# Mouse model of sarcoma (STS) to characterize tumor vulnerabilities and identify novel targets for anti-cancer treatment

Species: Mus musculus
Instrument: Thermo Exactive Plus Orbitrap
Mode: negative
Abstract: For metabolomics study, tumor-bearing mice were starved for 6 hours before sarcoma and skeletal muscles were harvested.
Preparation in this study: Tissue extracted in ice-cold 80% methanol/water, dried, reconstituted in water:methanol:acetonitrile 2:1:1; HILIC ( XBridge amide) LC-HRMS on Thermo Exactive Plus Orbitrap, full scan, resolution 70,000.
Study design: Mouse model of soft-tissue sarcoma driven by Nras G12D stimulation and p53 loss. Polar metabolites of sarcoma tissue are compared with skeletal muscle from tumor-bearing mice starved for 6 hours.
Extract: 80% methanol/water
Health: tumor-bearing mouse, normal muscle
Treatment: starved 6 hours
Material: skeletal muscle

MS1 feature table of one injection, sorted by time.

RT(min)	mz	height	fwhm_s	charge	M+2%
2.15	314.023	1.8e4	7	-	-
2.15	216.088	1.4e4	6	-	-
2.15	306.040	1.2e4	13	-	-
2.17	243.009	2.2e5	15	1	-
2.17	78.919	2.1e5	23	-	-
2.17	208.986	1.5e5	13	1	31
2.17	96.922	1.2e5	26	-	-
2.17	85.030	7.1e4	31	-	-
2.17	187.098	6.6e4	21	-	-
2.17	298.990	6.0e4	17	-	-
2.17	180.016	2.3e4	11	-	-
2.17	140.873	2.1e4	15	-	-
2.17	261.055	1.7e4	13	-	-
2.17	128.035	1.5e4	15	-	-
2.19	117.056	2.4e5	21	1	-
2.19	326.307	2.1e5	11	1	-
2.19	80.917	2.1e5	22	-	-
2.19	173.009	1.7e5	16	-	-
2.19	88.041	8.5e4	38	1	-
2.19	112.988	6.7e4	9	-	-
2.19	256.077	3.5e4	11	-	-
2.19	221.030	2.7e4	13	-	-
2.19	175.025	2.7e4	24	-	-
2.19	222.077	1.6e4	13	-	-
2.19	104.018	1.3e4	5	-	-
2.19	216.898	1.2e4	11	-	-
2.19	206.039	9.9e3	9	-	-
2.21	79.957	3.8e4	5	-	-
2.21	176.039	1.6e4	21	-	-
2.23	187.042	3.0e5	23	-	-
2.23	372.312	8.8e4	13	1	-
2.23	283.083	6.7e4	27	1	-
2.23	483.380	4.5e4	10	1	-
2.23	228.000	2.5e4	20	-	-
2.23	277.156	2.1e4	20	-	-
2.23	269.067	1.7e4	13	-	-
2.23	222.012	1.5e4	13	-	-
2.25	416.339	1.4e5	14	1	-
2.25	293.034	1.1e5	16	-	-
2.25	121.041	4.6e4	6	-	-
2.25	433.318	3.7e4	17	-	-
2.25	409.273	3.7e4	18	-	-
2.25	459.336	3.5e4	15	1	35
2.25	420.349	3.0e4	10	-	-
2.25	738.348	2.5e4	24	-	-
2.25	373.297	1.9e4	10	-	-
2.25	96.584	1.8e4	9	-	-
2.25	223.009	1.7e4	16	-	-
2.25	766.381	1.5e4	12	-	-
2.25	329.270	1.4e4	9	-	-
2.25	190.051	9.7e3	13	-	-
2.27	137.036	5.1e4	23	-	-
2.27	423.327	4.2e4	11	1	-
2.27	368.317	2.2e4	7	-	-
2.27	182.054	1.4e4	15	-	-
2.27	229.997	1.2e4	11	-	-
2.27	263.059	1.2e4	13	-	-
2.29	113.055	1.5e4	6	-	-
2.31	297.280	5.5e4	10	-	-
2.34	121.029	2.8e5	12	-	-
2.34	417.323	2.7e5	7	1	-
2.34	461.348	4.6e4	6	1	-
2.34	93.046	2.6e4	15	-	-
2.34	344.273	1.4e4	7	-	-
2.34	144.970	1.3e4	4	-	-
2.34	158.058	1.1e4	6	-	-
2.36	73.029	2.9e5	5	-	-
2.36	108.902	9.6e4	30	-	-
2.36	70.946	5.8e4	13	-	-
2.36	110.899	5.4e4	32	-	-
2.36	72.943	4.2e4	18	-	-
2.36	140.976	3.4e4	10	-	-
2.36	172.143	3.3e4	12	-	-
2.36	410.222	3.2e4	7	-	-
2.36	142.973	2.9e4	10	-	-
2.36	89.970	2.7e4	6	-	-
2.36	195.976	1.8e4	7	-	-
2.36	165.041	1.8e4	9	-	-
2.36	193.979	1.5e4	5	-	-
2.36	243.172	1.4e4	5	-	-
2.38	393.278	2.4e5	7	1	34
2.38	437.304	2.3e5	6	1	29
2.38	198.024	5.9e4	12	-	-
2.38	223.977	2.5e4	5	-	-
2.38	200.986	9.8e3	25	-	-
2.40	181.051	1.5e5	36	-	-
2.40	79.957	1.2e5	10	-	-
2.40	153.982	1.2e5	20	-	-
2.40	137.987	1.2e5	6	-	-
2.40	178.018	1.1e5	17	-	-
2.40	116.934	9.5e4	22	-	-
2.40	300.040	8.8e4	19	-	-
2.40	117.929	8.2e4	12	-	-
2.40	80.965	7.2e4	23	-	-
2.40	167.013	6.5e4	18	-	-
2.40	223.039	6.4e4	16	-	-
2.40	339.200	6.1e4	17	1	-
2.40	115.921	5.9e4	11	-	-
2.40	148.980	5.7e4	17	-	-
2.40	152.996	5.7e4	17	1	-
2.40	144.067	4.5e4	12	-	-
2.40	160.062	3.7e4	6	-	-
2.40	714.303	3.6e4	22	-	-
2.40	146.028	3.0e4	14	-	-
2.40	110.976	2.9e4	12	-	-
2.40	135.031	2.8e4	8	-	-
2.40	534.355	2.7e4	5	-	-
2.40	173.004	2.4e4	7	-	-
2.40	142.051	1.2e4	24	-	-
2.42	78.919	3.2e5	12	-	-
2.42	155.002	2.0e5	14	-	-
2.42	114.936	1.9e5	20	-	-
2.42	168.014	1.7e5	13	-	-
2.42	325.184	1.5e5	12	1	-
2.42	311.169	1.5e5	11	1	-
2.42	140.986	1.2e5	18	-	-
2.42	132.868	1.1e5	20	-	-
2.42	180.034	4.6e4	22	-	-
2.42	95.976	3.8e4	18	-	-
2.42	125.991	3.2e4	19	-	-
2.42	212.002	3.0e4	6	-	-
2.42	126.003	2.8e4	11	-	-
2.42	82.954	2.8e4	10	-	-
2.42	199.038	2.4e4	10	-	-
2.42	770.367	1.0e4	12	-	-
2.42	230.965	9.6e3	11	-	-
2.44	94.981	3.1e5	22	-	-
2.44	152.002	2.5e5	19	-	-
2.44	95.952	2.3e5	19	-	-
2.44	89.034	1.4e5	12	-	-
2.44	146.983	1.3e5	16	-	-
2.44	89.042	7.5e4	16	-	-
2.44	89.042	6.8e4	16	-	-
2.44	165.019	6.1e4	17	-	-
2.44	168.022	3.4e4	13	-	-
2.44	211.001	3.4e4	16	-	-
2.44	161.009	3.1e4	13	-	-
2.44	742.334	3.0e4	19	-	-
2.44	104.018	2.9e4	19	-	-
2.44	217.012	2.4e4	6	-	-
2.46	112.955	9.9e4	19	-	-
2.46	297.153	5.3e4	16	-	-
2.46	167.018	2.4e4	12	-	-
2.46	749.528	2.4e4	10	-	-
2.46	774.541	2.3e4	10	-	-
2.46	146.082	2.2e4	12	-	-
2.46	312.299	2.1e4	7	-	-
2.46	223.997	1.9e4	7	-	-
2.46	133.992	1.9e4	7	-	-
2.46	414.359	1.1e4	10	-	-
2.46	172.992	9.7e3	19	-	-
2.48	126.987	1.6e5	17	-	-
2.48	390.315	1.3e5	8	1	33
2.48	311.296	5.9e4	11	-	-
2.48	174.023	3.5e4	12	-	-
2.48	182.013	2.2e4	10	-	-
2.48	118.927	1.9e4	11	-	-
2.48	130.957	9.7e3	8	-	-
2.48	182.950	9.3e3	22	-	-
2.50	181.000	9.2e4	19	-	-
2.50	209.024	4.1e4	16	-	-
2.50	203.989	3.7e4	18	-	-
2.50	398.320	3.2e4	10	-	-
2.50	112.986	2.3e4	23	-	-
2.50	337.311	1.0e4	8	-	-
2.50	271.076	8.6e3	11	-	-
2.52	167.021	1.6e5	13	-	-
2.52	134.865	8.0e4	19	-	-
2.52	125.995	7.8e4	19	-	-
2.52	135.945	7.4e4	19	-	-
2.52	169.018	3.5e4	13	-	-
2.52	158.912	3.5e4	20	-	-
2.52	147.066	2.1e4	14	-	-
2.52	655.273	1.2e4	12	-	-
2.52	141.924	8.4e3	14	-	-
2.52	313.052	7.9e3	8	-	-
2.54	89.079	4.3e4	17	-	-
2.54	106.981	4.2e4	18	-	-
2.54	132.049	2.6e4	5	-	-
2.56	125.001	1.1e5	20	-	-
2.56	204.067	1.2e4	14	-	-
2.56	603.440	9.2e3	14	-	-
2.58	240.000	8.2e4	31	-	-
2.58	216.981	3.2e4	17	-	-
2.58	153.992	2.6e4	18	-	-
2.58	533.457	2.2e4	7	-	-
2.58	140.976	1.8e4	5	-	-
2.58	130.993	1.1e4	19	-	-
2.60	125.929	6.9e4	23	-	-
2.60	888.627	3.5e4	7	-	-
2.60	557.458	2.0e4	17	-	-
2.60	191.108	1.8e4	13	-	-
2.62	487.367	9.7e4	8	1	33
2.62	372.304	4.4e4	18	1	37
2.62	137.941	3.1e4	13	-	-
2.62	96.960	2.9e4	5	-	-
2.62	126.996	2.8e4	23	-	-
2.62	123.020	2.2e4	10	-	-
2.62	479.224	1.7e4	8	-	-
2.64	126.905	1.4e5	19	-	-
2.64	83.025	6.3e4	13	-	-
2.64	761.539	4.0e4	4	-	-
2.64	293.176	3.4e4	6	-	-
2.64	248.080	1.8e4	8	-	-
2.64	559.474	1.7e4	6	-	-
2.64	716.301	1.2e4	17	-	-
2.66	223.997	2.5e5	4	-	-
2.66	773.539	2.3e5	6	1	26
2.66	189.004	1.6e5	5	-	-
2.66	161.009	7.1e4	5	-	-
2.66	139.982	2.5e4	6	-	-
2.68	857.524	3.1e5	5	1	-
2.68	178.000	3.1e5	6	-	-
2.68	124.988	2.7e5	3	-	-
2.68	881.522	2.3e5	5	1	-
2.68	861.555	2.2e5	5	1	-
2.68	806.502	2.1e5	6	1	29
2.68	197.032	1.9e5	6	-	-
2.68	295.067	1.6e5	5	-	-
2.68	259.023	1.6e5	8	-	-
2.68	95.025	1.4e5	3	-	-
2.68	115.004	1.3e5	5	-	-
2.68	85.029	1.3e5	8	-	-
2.68	833.522	1.1e5	5	-	-
2.68	788.549	1.1e5	7	1	-
2.68	786.533	1.1e5	7	1	-
2.68	810.532	9.5e4	6	1	-
2.68	72.993	8.7e4	7	-	-
2.68	83.014	8.2e4	3	-	-
2.68	552.272	7.0e4	6	-	-
2.68	327.182	6.5e4	5	-	-
2.68	137.024	6.3e4	6	-	-
2.68	175.025	6.3e4	20	-	-
2.68	832.517	6.3e4	7	-	-
2.68	191.020	5.8e4	13	-	-
2.68	127.999	5.7e4	5	-	-
2.68	146.028	5.6e4	6	-	-
2.68	235.997	5.5e4	5	-	-
2.68	261.020	5.0e4	8	-	-
2.68	847.652	4.5e4	7	-	-
2.68	119.976	4.4e4	7	-	-
2.68	844.650	4.2e4	5	-	-
2.68	131.035	4.0e4	6	-	-
2.68	226.013	3.7e4	9	-	-
2.68	160.040	3.7e4	5	-	-
2.68	213.017	3.3e4	4	-	-
2.68	157.014	2.2e4	6	-	-
2.68	157.051	1.7e4	11	-	-
2.68	418.346	1.7e4	7	-	-
2.68	822.583	1.7e4	6	-	-
2.68	179.996	1.7e4	7	-	-
2.69	164.021	2.8e5	8	-	-
2.69	468.265	2.7e5	6	1	56
2.69	432.289	2.2e5	6	1	25
2.69	87.045	2.2e5	5	-	-
2.69	307.265	2.1e5	5	-	-
2.69	309.280	2.0e5	5	-	-
2.69	456.333	1.7e5	5	-	-
2.69	462.336	1.7e5	6	1	31
2.69	498.312	1.5e5	7	1	91
2.69	178.051	1.5e5	8	-	-
2.69	158.119	1.4e5	5	-	-
2.69	135.990	1.3e5	7	-	-
2.69	416.330	1.3e5	5	1	38
2.69	414.315	1.2e5	5	-	-
2.69	390.315	1.2e5	6	1	42
2.69	486.381	1.2e5	5	1	-
2.69	277.217	1.0e5	3	-	-
2.69	522.312	1.0e5	5	-	-
2.69	500.291	9.9e4	6	-	-
2.69	486.336	9.6e4	5	-	-
2.69	398.328	9.4e4	3	-	-
2.69	424.343	8.9e4	3	-	-
2.69	192.067	8.8e4	7	-	-
2.69	621.337	8.6e4	9	1	-
2.69	187.098	8.0e4	38	-	-
2.69	303.233	7.9e4	3	-	-
2.69	414.359	7.3e4	3	-	-
2.69	524.328	6.7e4	5	-	-
2.69	202.109	6.6e4	7	-	-
2.69	148.040	5.9e4	5	-	-
2.69	269.249	5.8e4	5	-	-
2.69	498.275	5.6e4	5	-	-
2.69	488.352	5.3e4	5	-	-
2.69	265.075	4.8e4	5	-	-
2.69	518.279	4.7e4	5	-	-
2.69	317.226	4.3e4	5	-	-
2.69	526.325	4.0e4	5	-	-
2.69	146.025	4.0e4	17	-	-
2.69	327.234	3.8e4	3	-	-
2.69	159.103	3.3e4	5	-	-
2.69	127.004	3.2e4	5	-	-
2.69	151.040	2.9e4	12	-	-
2.69	215.010	2.3e4	22	-	-
2.69	488.333	1.4e4	5	-	-
2.69	171.103	1.2e4	11	-	-
2.71	73.029	2.5e5	6	-	-
2.71	430.274	1.6e5	5	1	-
2.71	181.051	1.2e5	9	-	-
2.71	158.061	1.0e5	9	-	-
2.71	595.319	6.9e4	6	-	-
2.71	454.318	6.6e4	5	-	-
2.71	492.264	5.9e4	5	-	-
2.71	241.217	5.2e4	6	-	-
2.71	75.009	4.8e4	9	-	-
2.71	619.321	4.7e4	7	-	-
2.71	174.023	3.4e4	11	-	-
2.71	516.264	3.0e4	5	-	-
2.71	167.035	2.9e4	23	-	-
2.71	138.020	2.4e4	23	-	-
2.73	466.250	1.2e5	5	1	84
2.73	430.318	9.1e4	5	-	-
2.73	136.892	6.4e4	11	-	-
2.73	362.283	6.3e4	6	-	-
2.73	249.186	4.1e4	5	-	-
2.73	386.328	3.9e4	6	-	-
2.73	129.092	3.2e4	11	-	-
2.73	593.304	2.9e4	7	-	-
2.73	140.976	2.2e4	8	-	-
2.73	159.030	2.0e4	17	-	-
2.73	166.984	1.9e4	13	-	-
2.73	258.055	1.0e4	7	-	-
2.75	442.250	2.7e5	7	1	74
2.75	134.895	2.3e5	19	-	-
2.75	406.273	2.0e5	6	1	35
2.75	103.004	1.0e5	14	-	-
2.75	96.922	8.2e4	12	-	-
2.75	130.889	5.6e4	9	-	-
2.75	128.892	5.1e4	8	-	-
2.75	298.990	4.8e4	11	-	-
2.75	146.867	4.3e4	8	-	-
2.75	522.283	4.0e4	12	-	-
2.75	96.960	4.0e4	10	-	-
2.75	125.036	3.9e4	5	-	-
2.75	446.244	2.9e4	5	-	-
2.75	205.160	2.8e4	7	-	-
2.75	370.297	2.6e4	5	-	-
2.75	125.900	2.6e4	5	-	-
2.75	70.946	2.5e4	7	-	-
2.75	223.009	2.4e4	7	-	-
2.75	222.012	2.3e4	10	-	-
2.75	150.002	2.0e4	8	-	-
2.75	196.075	1.9e4	5	-	-
2.75	464.233	1.8e4	5	-	-
2.75	277.156	1.8e4	6	-	-
2.75	311.296	1.6e4	11	-	-
2.75	142.973	9.5e3	5	-	-
2.77	626.348	1.5e5	7	1	-
2.77	440.234	1.1e5	6	1	55
2.77	404.258	9.2e4	6	-	-
2.77	144.870	5.7e4	7	-	-
2.77	96.970	5.3e4	10	-	-
2.77	428.302	5.1e4	6	-	-
2.77	160.842	3.9e4	6	-	-
2.77	406.255	3.7e4	5	-	-
2.77	162.839	2.8e4	11	-	-
2.77	619.291	2.8e4	11	-	-
2.77	199.038	2.6e4	15	-	-
2.77	190.051	2.6e4	6	-	-
2.77	552.330	2.5e4	4	-	-
2.77	132.886	2.5e4	5	-	-
2.77	112.999	2.1e4	8	-	-
2.77	211.001	2.1e4	19	-	-
2.77	199.076	1.7e4	6	-	-
2.77	229.000	1.2e4	5	-	-
2.77	267.081	1.0e4	7	-	-
2.79	578.303	2.6e5	6	1	28
2.79	332.059	1.3e5	7	1	44
2.79	602.345	9.8e4	7	-	-
2.79	186.046	7.9e4	19	-	-
2.79	524.299	5.7e4	7	-	-
2.79	285.182	4.9e4	6	-	-
2.79	168.999	4.2e4	8	-	-
2.79	261.138	3.8e4	8	-	-
2.79	580.319	3.4e4	6	-	-
2.79	356.104	3.1e4	5	-	-
2.79	360.268	2.8e4	5	-	-
2.79	78.959	2.8e4	8	-	-
2.79	184.944	2.7e4	7	-	-
2.79	110.899	2.3e4	7	-	-
2.79	220.971	2.0e4	8	-	-
2.79	142.051	8.3e3	9	-	-
2.81	556.319	2.9e5	12	1	25
2.81	293.034	2.0e5	9	-	-
2.81	223.170	1.8e5	6	1	-
2.81	137.036	1.1e5	13	-	-
2.81	283.082	1.1e5	9	-	-
2.81	514.307	8.3e4	6	-	-
2.81	526.294	5.7e4	8	-	-
2.81	528.308	3.8e4	6	-	-
2.81	223.040	3.7e4	9	-	-
2.81	538.351	3.4e4	6	-	-
2.81	135.895	3.1e4	13	-	-
2.81	229.997	2.6e4	12	-	-
2.81	182.947	2.6e4	8	-	-
2.81	261.055	2.3e4	8	-	-
2.81	255.083	2.1e4	11	-	-
2.81	144.067	2.1e4	31	-	-
2.81	604.362	2.1e4	8	-	-
2.83	599.320	7.7e4	6	-	-
